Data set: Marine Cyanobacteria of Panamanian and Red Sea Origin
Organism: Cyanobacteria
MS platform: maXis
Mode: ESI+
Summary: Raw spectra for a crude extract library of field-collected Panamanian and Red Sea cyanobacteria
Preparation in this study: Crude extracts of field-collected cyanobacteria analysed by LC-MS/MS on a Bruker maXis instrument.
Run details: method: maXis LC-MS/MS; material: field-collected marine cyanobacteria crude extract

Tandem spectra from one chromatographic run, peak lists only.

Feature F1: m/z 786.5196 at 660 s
184.0743, 20% | 254.1552, 5% | 272.1678, 6% | 282.1512, 5% | 300.1600, 12% | 318.1719, 15% | 328.1556, 8% | 346.1637, 21% | 614.3625, 8% | 666.4681, 5% | 726.4915, 15% | 727.4927, 10% | 728.5012, 5% | 786.5124, 100%

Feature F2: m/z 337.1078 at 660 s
156.1254, 6% | 196.1930, 6% | 224.1249, 4% | 225.1340, 6% | 226.2125, 7% | 300.8740, 4% | 335.1813, 10% | 335.2695, 5% | 335.2976, 7% | 337.1059, 100%

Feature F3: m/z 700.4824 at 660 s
228.1350, 6% | 246.1501, 8% | 256.1345, 6% | 274.1418, 9% | 292.1584, 10% | 302.1366, 12% | 320.1504, 26% | 321.1552, 12% | 528.3311, 14% | 529.3295, 6% | 588.3469, 5% | 640.4496, 16% | 641.4579, 6% | 700.4747, 100%

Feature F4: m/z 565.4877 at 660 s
95.0816, 8% | 109.1065, 6% | 123.1191, 6% | 135.1164, 9% | 207.2140, 20% | 237.2263, 7% | 257.2430, 6% | 311.2582, 100% | 312.2610, 28% | 428.6894, 7% | 547.4738, 42% | 548.4706, 20% | 549.4733, 12% | 565.4853, 19%

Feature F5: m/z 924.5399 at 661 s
594.1988, 22% | 595.1961, 16% | 625.2211, 99% | 626.2231, 54% | 627.2216, 72% | 628.2250, 26% | 642.2134, 20% | 643.2291, 56% | 644.2278, 17% | 921.5295, 87% | 922.0076, 100% | 922.5335, 80% | 923.0056, 27% | 924.5306, 30%

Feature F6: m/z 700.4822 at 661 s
228.1383, 7% | 246.1490, 7% | 256.1337, 8% | 274.1430, 7% | 292.1544, 6% | 302.1366, 6% | 320.1500, 20% | 416.2039, 5% | 528.3279, 17% | 529.3342, 9% | 588.3506, 8% | 640.4521, 15% | 641.4600, 7% | 700.4769, 100%

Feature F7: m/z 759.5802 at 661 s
184.0732, 25% | 185.0772, 4% | 320.1443, 4% | 423.2022, 5% | 446.1877, 4% | 460.2780, 4% | 509.2431, 4% | 535.3245, 12% | 536.3350, 5% | 577.5570, 6% | 647.4472, 23% | 648.4479, 10% | 757.1908, 4% | 759.5740, 100%

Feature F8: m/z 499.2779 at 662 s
153.0564, 7% | 181.0458, 18% | 233.1841, 9% | 455.3034, 6% | 496.2536, 9% | 496.3505, 10% | 497.2595, 6% | 497.4074, 9% | 499.2762, 100%

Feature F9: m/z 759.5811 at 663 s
184.0726, 23% | 273.8579, 4% | 405.1870, 6% | 423.2030, 6% | 495.2828, 4% | 519.3625, 4% | 535.3242, 8% | 619.3415, 5% | 647.4493, 19% | 648.4487, 12% | 757.3983, 5% | 757.4704, 5% | 757.5667, 5% | 759.5738, 100%

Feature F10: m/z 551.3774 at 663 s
278.2195, 24% | 298.3472, 20% | 318.7984, 17% | 348.8358, 26% | 385.1890, 26% | 456.3309, 24% | 467.7979, 17% | 513.3937, 16% | 548.3232, 20% | 548.4247, 17% | 548.4653, 33% | 549.3204, 39% | 549.4838, 70% | 551.3719, 100%

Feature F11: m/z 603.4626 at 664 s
142.0581, 7% | 177.0907, 17% | 186.0890, 8% | 207.0652, 10% | 419.2827, 8% | 493.2784, 8% | 571.3376, 9% | 583.4160, 7% | 600.4141, 8% | 601.3354, 7% | 601.3680, 9% | 601.4177, 13% | 601.4656, 18% | 603.4581, 100%

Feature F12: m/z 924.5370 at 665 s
583.2150, 20% | 625.2198, 100% | 626.2216, 35% | 627.2214, 45% | 628.2164, 25% | 643.2281, 31% | 644.2227, 22% | 645.2365, 18% | 903.5204, 20% | 921.5283, 67% | 922.0114, 45% | 922.5312, 48% | 923.0176, 20% | 924.5291, 28%
